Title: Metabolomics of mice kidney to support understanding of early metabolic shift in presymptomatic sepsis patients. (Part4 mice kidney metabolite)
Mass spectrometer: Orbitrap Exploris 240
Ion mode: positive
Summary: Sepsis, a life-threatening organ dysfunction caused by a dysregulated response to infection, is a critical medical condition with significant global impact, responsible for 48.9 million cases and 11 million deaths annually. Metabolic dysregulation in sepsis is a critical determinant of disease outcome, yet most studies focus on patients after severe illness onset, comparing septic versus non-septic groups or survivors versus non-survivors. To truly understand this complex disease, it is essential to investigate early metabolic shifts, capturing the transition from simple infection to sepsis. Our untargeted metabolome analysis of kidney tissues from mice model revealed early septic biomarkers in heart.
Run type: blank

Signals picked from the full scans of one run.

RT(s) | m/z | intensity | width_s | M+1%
241 | 96.159 | 9.3e6 | 5 | 5
242 | 242.089 | 6.0e5 | 5 | 7
243 | 141.158 | 2.7e6 | 5 | 3
243 | 95.153 | 1.5e6 | 5 | 4
248 | 118.086 | 1.1e6 | 125 | -
251 | 89.964 | 7.0e5 | 22 | -
252 | 117.959 | 1.4e6 | 15 | -
254 | 222.112 | 3.3e6 | 6 | 13
254 | 80.049 | 1.7e6 | 5 | -
258 | 224.128 | 2.2e7 | 6 | 13
259 | 80.049 | 2.1e6 | 6 | 6
261 | 189.073 | 6.7e5 | 12 | 8
262 | 167.091 | 7.0e5 | 13 | 6
268 | 117.959 | 1.1e6 | 16 | -
282 | 117.959 | 1.0e6 | 5 | -
285 | 194.117 | 7.5e6 | 7 | 12
288 | 117.959 | 8.6e5 | 5 | -
292 | 252.159 | 9.3e5 | 10 | 15
293 | 117.959 | 9.0e5 | 5 | -
297 | 117.959 | 8.6e5 | 5 | -
303 | 117.959 | 8.4e5 | 4 | -
306 | 223.117 | 9.4e5 | 23 | 12
308 | 117.959 | 8.0e5 | 4 | -
311 | 80.049 | 6.0e5 | 140 | -
313 | 117.959 | 7.7e5 | 6 | -
314 | 208.133 | 1.2e6 | 5 | 13
314 | 151.096 | 1.1e6 | 11 | 7
316 | 282.114 | 2.3e6 | 4 | 29
317 | 563.222 | 8.2e5 | 4 | 27
318 | 245.100 | 5.4e5 | 7 | 10
320 | 192.138 | 8.5e5 | 4 | 12
327 | 117.959 | 7.3e5 | 15 | -
329 | 252.159 | 7.5e5 | 6 | 17
330 | 127.125 | 3.8e6 | 3 | -
331 | 174.136 | 1.4e8 | 3 | 9
331 | 128.131 | 4.8e7 | 3 | -
331 | 173.130 | 8.5e6 | 3 | -
331 | 196.118 | 5.1e6 | 3 | 10
331 | 157.110 | 2.4e6 | 3 | 8
331 | 574.314 | 2.4e6 | 3 | 27
331 | 274.061 | 1.4e6 | 4 | 13
331 | 401.185 | 1.3e6 | 3 | 23
331 | 573.306 | 1.0e6 | 3 | -
331 | 746.435 | 8.9e5 | 3 | 46
331 | 596.295 | 8.6e5 | 3 | 33
331 | 156.104 | 8.5e5 | 3 | -
331 | 137.087 | 8.1e5 | 2 | 8
331 | 823.344 | 7.8e5 | 3 | 52
331 | 347.265 | 7.6e5 | 3 | 18
331 | 126.118 | 7.1e5 | 3 | -
331 | 611.761 | 6.5e5 | 3 | 98
331 | 601.273 | 6.3e5 | 3 | 65
331 | 558.341 | 5.7e5 | 3 | 33
339 | 69.045 | 6.6e5 | 228 | -
341 | 195.123 | 5.0e6 | 4 | 9
341 | 133.086 | 5.3e5 | 4 | 6
354 | 118.086 | 9.6e5 | 104 | -
355 | 253.128 | 5.7e5 | 4 | 10
360 | 239.149 | 5.3e6 | 4 | 11
366 | 678.291 | 4.9e5 | 3 | 78
368 | 225.121 | 7.6e5 | 6 | 10
369 | 159.065 | 3.9e6 | 4 | 8
369 | 199.058 | 2.5e6 | 6 | 7
371 | 316.212 | 5.0e5 | 3 | 18
371 | 117.055 | 1.6e6 | 4 | 5
373 | 155.154 | 6.0e6 | 4 | 11
373 | 283.175 | 3.2e6 | 4 | 12
373 | 300.202 | 2.3e6 | 4 | 14
378 | 358.207 | 5.7e5 | 4 | 18
381 | 130.159 | 2.1e6 | 3 | 8
382 | 344.228 | 4.1e6 | 3 | 16
382 | 327.201 | 1.3e6 | 3 | 14
382 | 114.091 | 1.1e6 | 7 | 6
383 | 272.186 | 8.9e5 | 3 | 15
386 | 402.233 | 6.5e5 | 3 | 20
389 | 388.254 | 5.9e6 | 3 | 17
389 | 117.070 | 8.9e5 | 3 | 9
389 | 371.228 | 5.8e5 | 3 | 17
389 | 205.083 | 1.5e6 | 4 | 10
391 | 227.175 | 3.5e6 | 4 | 13
391 | 174.149 | 7.8e5 | 4 | 10
395 | 432.280 | 3.0e6 | 3 | 21
395 | 769.266 | 5.3e5 | 3 | 39
396 | 385.136 | 1.2e7 | 3 | 42
399 | 476.307 | 2.5e6 | 3 | 23
403 | 520.333 | 2.2e6 | 3 | 24
404 | 275.113 | 6.8e5 | 6 | -
405 | 340.260 | 6.6e5 | 3 | 19
406 | 315.105 | 6.2e5 | 5 | 15
407 | 564.359 | 1.7e6 | 3 | 26
410 | 170.117 | 3.9e6 | 3 | 9
410 | 608.385 | 1.2e6 | 3 | 28
410 | 210.110 | 8.7e5 | 3 | -
410 | 188.128 | 7.0e5 | 3 | 11
412 | 172.133 | 2.2e6 | 5 | 9
412 | 194.115 | 1.9e6 | 4 | -
412 | 226.141 | 1.2e6 | 4 | 11
412 | 155.107 | 1.0e6 | 5 | 9
412 | 173.117 | 6.7e5 | 4 | 10
413 | 652.412 | 7.8e5 | 3 | 31
414 | 159.065 | 6.2e6 | 3 | 8
414 | 236.113 | 4.6e6 | 3 | 9
414 | 267.132 | 2.5e6 | 3 | 11
414 | 200.128 | 1.8e6 | 3 | 11
414 | 245.150 | 6.3e5 | 3 | -
414 | 241.068 | 5.7e5 | 3 | -
415 | 696.438 | 5.2e5 | 3 | 36
415 | 217.107 | 1.8e6 | 3 | 11
417 | 276.181 | 1.3e6 | 3 | 12
417 | 379.249 | 6.4e5 | 3 | 45
419 | 401.262 | 8.5e5 | 3 | 35
420 | 320.207 | 1.5e6 | 3 | 17
421 | 423.275 | 9.9e5 | 3 | 44
422 | 445.288 | 9.8e5 | 3 | 45
423 | 203.121 | 3.0e6 | 3 | 10
424 | 467.301 | 1.1e6 | 3 | 50
424 | 364.233 | 6.1e5 | 3 | -
424 | 453.344 | 4.9e5 | 3 | 28
426 | 489.315 | 9.3e5 | 3 | 53
426 | 88.021 | 1.0e6 | 3 | -
426 | 511.328 | 1.0e6 | 3 | 49
427 | 241.204 | 3.9e6 | 3 | 28
428 | 533.341 | 9.2e5 | 3 | 58
428 | 280.238 | 6.2e5 | 3 | -
428 | 159.065 | 2.9e6 | 4 | 8
428 | 219.138 | 9.4e5 | 3 | -
429 | 352.160 | 3.0e7 | 3 | 16
429 | 275.113 | 1.6e7 | 3 | 12
429 | 357.116 | 7.3e6 | 3 | 16
429 | 373.090 | 1.4e6 | 3 | 16
429 | 366.176 | 1.2e6 | 3 | -
429 | 229.227 | 9.5e5 | 3 | -
429 | 555.354 | 9.5e5 | 3 | 56
429 | 335.134 | 7.1e5 | 3 | -
430 | 577.367 | 8.4e5 | 3 | 66
430 | 241.141 | 5.8e5 | 3 | -
430 | 223.130 | 6.4e5 | 5 | -
430 | 321.131 | 5.5e5 | 3 | -
431 | 209.201 | 7.0e6 | 3 | 14
431 | 599.380 | 6.2e5 | 3 | 58
432 | 621.394 | 6.5e5 | 3 | 55
433 | 251.185 | 2.0e6 | 5 | 12
433 | 218.211 | 5.0e6 | 3 | 13
433 | 233.115 | 5.8e5 | 3 | -
434 | 103.039 | 1.3e6 | 3 | -
434 | 177.112 | 1.2e6 | 3 | -
434 | 199.094 | 7.2e5 | 3 | -
434 | 121.049 | 5.2e5 | 3 | -
435 | 183.078 | 3.3e6 | 3 | 8
435 | 155.047 | 1.4e6 | 3 | -
435 | 127.015 | 5.2e5 | 3 | -
435 | 488.158 | 3.1e6 | 3 | 48
436 | 161.096 | 4.2e6 | 3 | 12
436 | 88.021 | 1.5e6 | 3 | -
436 | 189.037 | 1.4e6 | 3 | -
436 | 181.071 | 1.4e6 | 3 | -
436 | 163.060 | 1.2e6 | 4 | -
436 | 179.107 | 1.0e6 | 3 | -
436 | 179.961 | 9.1e5 | 3 | -
437 | 151.112 | 9.7e5 | 4 | -
437 | 223.130 | 9.0e5 | 4 | -
437 | 211.094 | 8.0e5 | 3 | -
437 | 202.144 | 6.6e5 | 3 | -
437 | 133.101 | 6.4e5 | 3 | -
437 | 189.112 | 5.8e5 | 4 | -
437 | 203.128 | 5.1e5 | 3 | -
437 | 225.043 | 2.7e6 | 3 | -
437 | 819.322 | 2.6e6 | 5 | -
437 | 819.378 | 2.4e6 | 4 | 20
437 | 231.207 | 2.3e6 | 3 | -
437 | 819.211 | 2.0e6 | 5 | 74
437 | 776.096 | 1.9e6 | 4 | 24
437 | 819.156 | 1.6e6 | 4 | 109
437 | 265.035 | 1.5e6 | 3 | -
437 | 776.043 | 1.4e6 | 4 | -
437 | 867.458 | 1.3e6 | 5 | -
437 | 867.517 | 1.3e6 | 5 | -
437 | 867.341 | 1.1e6 | 5 | -
437 | 820.488 | 7.2e5 | 5 | -
437 | 775.991 | 6.9e5 | 4 | 54
437 | 227.022 | 6.5e5 | 3 | -
437 | 779.144 | 5.2e5 | 5 | 47
438 | 776.254 | 3.3e6 | 4 | 14
438 | 367.238 | 2.7e6 | 3 | -
438 | 776.306 | 2.6e6 | 4 | 24
438 | 776.149 | 2.5e6 | 4 | 14
438 | 776.359 | 2.3e6 | 4 | 37
438 | 776.201 | 2.2e6 | 4 | -
438 | 819.267 | 2.1e6 | 5 | 17
438 | 737.491 | 1.6e6 | 5 | 29
438 | 737.591 | 1.5e6 | 4 | 26
438 | 867.399 | 1.4e6 | 4 | 16
438 | 776.464 | 1.4e6 | 5 | 32
438 | 867.576 | 1.2e6 | 4 | -
438 | 737.542 | 1.2e6 | 4 | -
438 | 737.441 | 1.1e6 | 4 | 27
438 | 776.517 | 1.1e6 | 5 | 46
438 | 921.548 | 9.4e5 | 4 | -
438 | 867.281 | 9.2e5 | 4 | -
438 | 737.392 | 9.2e5 | 5 | 42
438 | 867.634 | 8.5e5 | 5 | 44
438 | 776.674 | 8.4e5 | 2 | -
438 | 737.691 | 7.8e5 | 3 | -
438 | 776.570 | 7.7e5 | 3 | 58
438 | 819.655 | 7.3e5 | 5 | 65
438 | 775.199 | 7.2e5 | 2 | -
438 | 921.484 | 6.6e5 | 4 | -
438 | 921.360 | 6.4e5 | 4 | 88
438 | 921.611 | 6.3e5 | 5 | -
438 | 779.091 | 6.2e5 | 6 | 48
438 | 778.987 | 5.8e5 | 6 | -
438 | 779.248 | 5.8e5 | 5 | -
438 | 779.353 | 5.6e5 | 9 | 67
438 | 822.318 | 5.6e5 | 5 | -
438 | 775.410 | 5.5e5 | 3 | -
438 | 822.373 | 5.3e5 | 5 | -
438 | 779.039 | 5.2e5 | 7 | -
438 | 870.748 | 5.2e5 | 3 | -
438 | 818.433 | 5.0e5 | 4 | -
439 | 776.411 | 1.9e6 | 4 | 36
439 | 819.600 | 1.1e6 | 5 | 77
439 | 737.642 | 1.0e6 | 5 | 71
439 | 867.694 | 9.5e5 | 3 | 47
439 | 819.100 | 9.4e5 | 5 | 203
439 | 921.673 | 9.0e5 | 4 | -
439 | 737.291 | 7.9e5 | 6 | 53
439 | 819.046 | 7.5e5 | 5 | -
439 | 921.735 | 7.5e5 | 3 | -
439 | 921.423 | 5.8e5 | 6 | -
439 | 867.811 | 5.8e5 | 4 | 78
439 | 867.752 | 5.5e5 | 5 | -
439 | 921.799 | 5.3e5 | 4 | -
439 | 163.133 | 1.7e7 | 3 | 8
439 | 107.070 | 7.8e6 | 3 | -
439 | 89.060 | 5.6e6 | 3 | -
439 | 101.096 | 2.1e6 | 3 | -
439 | 172.133 | 1.5e6 | 4 | -
439 | 185.115 | 1.2e6 | 3 | -
439 | 227.125 | 1.2e6 | 4 | -
439 | 155.107 | 8.6e5 | 5 | -
439 | 83.085 | 6.4e5 | 3 | -
441 | 129.091 | 8.9e5 | 3 | -
441 | 198.149 | 8.6e5 | 3 | -
443 | 171.149 | 3.7e7 | 3 | 10
443 | 322.210 | 4.9e6 | 3 | 17
443 | 300.228 | 3.8e6 | 3 | 16
443 | 255.207 | 2.8e6 | 3 | -
443 | 89.071 | 1.9e6 | 3 | -
443 | 177.127 | 9.9e5 | 3 | -
443 | 186.149 | 5.6e5 | 5 | -
443 | 200.165 | 5.4e6 | 3 | 14
443 | 222.146 | 3.5e6 | 3 | -
443 | 254.173 | 3.4e6 | 3 | -
443 | 183.138 | 1.1e6 | 3 | -
443 | 207.159 | 9.2e5 | 3 | -
443 | 201.149 | 6.7e5 | 3 | -
443 | 165.127 | 5.2e5 | 3 | -
444 | 225.043 | 2.2e6 | 3 | -
444 | 95.085 | 1.3e6 | 3 | -
444 | 265.035 | 1.3e6 | 3 | -
444 | 113.096 | 5.9e5 | 3 | -
444 | 227.022 | 5.4e5 | 3 | -
445 | 289.212 | 9.0e5 | 3 | -
445 | 243.207 | 6.2e5 | 3 | -
446 | 350.181 | 2.0e6 | 3 | -
446 | 273.133 | 6.3e5 | 3 | -
446 | 355.137 | 6.2e5 | 3 | -
448 | 309.227 | 7.6e5 | 5 | -
449 | 255.157 | 7.8e5 | 3 | -
453 | 187.126 | 1.4e7 | 3 | 10
453 | 88.021 | 6.4e5 | 3 | -
453 | 212.165 | 1.1e6 | 3 | -
454 | 214.090 | 4.2e6 | 3 | 9
454 | 236.072 | 9.7e5 | 3 | -
454 | 158.027 | 8.3e5 | 3 | -
455 | 197.151 | 1.0e6 | 3 | -
455 | 109.065 | 6.0e5 | 3 | -
455 | 392.233 | 5.8e5 | 3 | -
455 | 364.197 | 7.1e6 | 3 | 17
455 | 287.149 | 2.2e6 | 3 | -
455 | 369.152 | 2.1e6 | 3 | -
455 | 214.180 | 1.8e6 | 3 | -
455 | 347.170 | 1.1e6 | 3 | -
455 | 236.162 | 1.0e6 | 3 | -
455 | 268.188 | 8.9e5 | 3 | -
457 | 417.265 | 5.1e5 | 3 | -
457 | 203.128 | 8.9e5 | 3 | -
457 | 439.278 | 7.0e5 | 3 | -
457 | 216.196 | 6.8e5 | 3 | -
458 | 181.122 | 1.0e6 | 3 | -
458 | 483.304 | 9.8e5 | 3 | 54
458 | 505.317 | 9.6e5 | 3 | 57
458 | 461.291 | 8.5e5 | 3 | 51
459 | 527.330 | 1.0e6 | 3 | 52
459 | 549.343 | 8.3e5 | 3 | 64
459 | 591.180 | 7.5e5 | 5 | 60
459 | 246.243 | 5.9e6 | 3 | 15
459 | 87.044 | 2.5e6 | 3 | -
459 | 205.143 | 1.4e6 | 3 | -
459 | 381.254 | 1.4e6 | 3 | 23
459 | 571.356 | 7.3e5 | 3 | 59
459 | 284.295 | 5.9e5 | 24 | -
459 | 593.370 | 5.1e5 | 3 | -
460 | 241.141 | 7.9e5 | 3 | -
460 | 186.149 | 6.1e5 | 3 | -
461 | 332.161 | 2.5e6 | 3 | 18
461 | 257.222 | 1.3e6 | 3 | -
461 | 315.134 | 7.1e5 | 3 | -
461 | 144.138 | 6.9e5 | 3 | -
461 | 337.116 | 5.8e5 | 3 | -
461 | 163.075 | 9.3e5 | 3 | -
463 | 259.238 | 1.8e6 | 3 | -
463 | 226.180 | 1.3e7 | 3 | 14
463 | 244.191 | 5.0e6 | 3 | -
463 | 266.173 | 2.0e6 | 3 | -
464 | 299.062 | 2.6e6 | 3 | 17
464 | 495.224 | 1.5e6 | 3 | 28
464 | 339.054 | 1.3e6 | 3 | -
464 | 529.385 | 7.5e5 | 3 | -
464 | 297.046 | 5.3e5 | 5 | -
465 | 378.212 | 1.3e6 | 3 | -
465 | 199.180 | 4.9e5 | 4 | -
465 | 228.196 | 7.2e7 | 3 | 14
465 | 282.204 | 2.3e7 | 3 | 14
465 | 211.169 | 6.0e6 | 4 | 15
465 | 193.159 | 5.9e6 | 3 | 14
465 | 229.180 | 3.0e6 | 4 | 14
465 | 266.152 | 2.8e6 | 4 | 12
465 | 298.178 | 1.7e6 | 3 | 16
465 | 177.055 | 1.3e6 | 3 | -
465 | 242.211 | 1.1e6 | 3 | -
465 | 227.212 | 8.1e5 | 3 | -
465 | 95.085 | 7.7e5 | 5 | -
465 | 109.101 | 7.1e5 | 5 | -
466 | 250.178 | 2.4e7 | 4 | 14
466 | 175.148 | 3.8e6 | 3 | 15
466 | 243.195 | 1.3e6 | 3 | -
466 | 163.112 | 6.7e5 | 3 | -
466 | 477.366 | 6.1e5 | 3 | -
466 | 163.039 | 5.0e5 | 4 | -
467 | 87.080 | 2.3e7 | 9 | -
467 | 255.159 | 5.3e5 | 4 | -
468 | 346.223 | 7.6e5 | 3 | -
470 | 223.064 | 5.8e7 | 3 | -
470 | 263.056 | 1.1e7 | 3 | -
470 | 224.063 | 7.2e6 | 3 | 8
470 | 225.061 | 5.9e6 | 3 | -
470 | 225.043 | 2.6e6 | 3 | -
470 | 448.218 | 2.0e6 | 3 | -
470 | 237.079 | 1.5e6 | 3 | -
470 | 264.055 | 1.5e6 | 3 | -
470 | 265.053 | 1.2e6 | 3 | -
470 | 207.032 | 8.7e5 | 3 | -
470 | 279.030 | 8.2e5 | 3 | -
470 | 239.059 | 5.9e5 | 3 | -
470 | 170.154 | 8.5e5 | 3 | -
470 | 237.157 | 8.1e5 | 3 | -
470 | 240.196 | 5.5e5 | 3 | -
470 | 215.164 | 5.1e5 | 5 | -
471 | 265.104 | 1.2e6 | 3 | -
471 | 308.171 | 6.2e5 | 4 | -
471 | 81.070 | 5.7e5 | 3 | -
471 | 237.146 | 5.2e5 | 3 | -
472 | 158.154 | 5.1e6 | 3 | 10
472 | 317.244 | 5.7e5 | 3 | -
473 | 327.008 | 1.9e7 | 3 | 10
473 | 73.065 | 8.0e6 | 34 | -
473 | 251.000 | 6.5e6 | 3 | 7
473 | 331.002 | 5.7e6 | 3 | 12
473 | 174.992 | 1.8e6 | 3 | -
473 | 534.255 | 1.2e6 | 3 | -
473 | 348.990 | 7.1e5 | 3 | -
473 | 254.994 | 6.7e5 | 3 | -
473 | 176.989 | 5.4e5 | 3 | 19
473 | 350.987 | 5.4e5 | 3 | -
473 | 98.984 | 5.3e5 | 3 | -
474 | 392.228 | 5.5e5 | 3 | -
476 | 202.180 | 7.9e5 | 3 | -
477 | 620.292 | 9.4e5 | 3 | 34
478 | 239.162 | 6.8e6 | 3 | 12
478 | 83.085 | 5.3e6 | 3 | 7
478 | 199.169 | 4.4e6 | 3 | 13
478 | 225.149 | 1.4e6 | 3 | 13
478 | 81.070 | 1.3e6 | 3 | -
478 | 139.148 | 1.2e6 | 3 | -
478 | 97.101 | 6.3e5 | 3 | -
479 | 309.204 | 6.4e5 | 4 | -
480 | 249.185 | 6.2e5 | 6 | -
480 | 338.342 | 1.0e7 | 20 | 25
480 | 101.096 | 3.7e6 | 5 | -
480 | 209.154 | 1.2e6 | 3 | 16
481 | 225.196 | 1.4e6 | 3 | 12
481 | 371.241 | 1.3e6 | 62 | -
481 | 228.269 | 7.3e5 | 4 | -
482 | 274.274 | 3.3e7 | 3 | 17
482 | 72.081 | 5.0e6 | 67 | -
482 | 299.062 | 6.8e5 | 8 | 21
482 | 360.324 | 3.3e6 | 19 | -
484 | 288.290 | 1.0e6 | 7 | -
484 | 376.298 | 8.1e5 | 19 | -
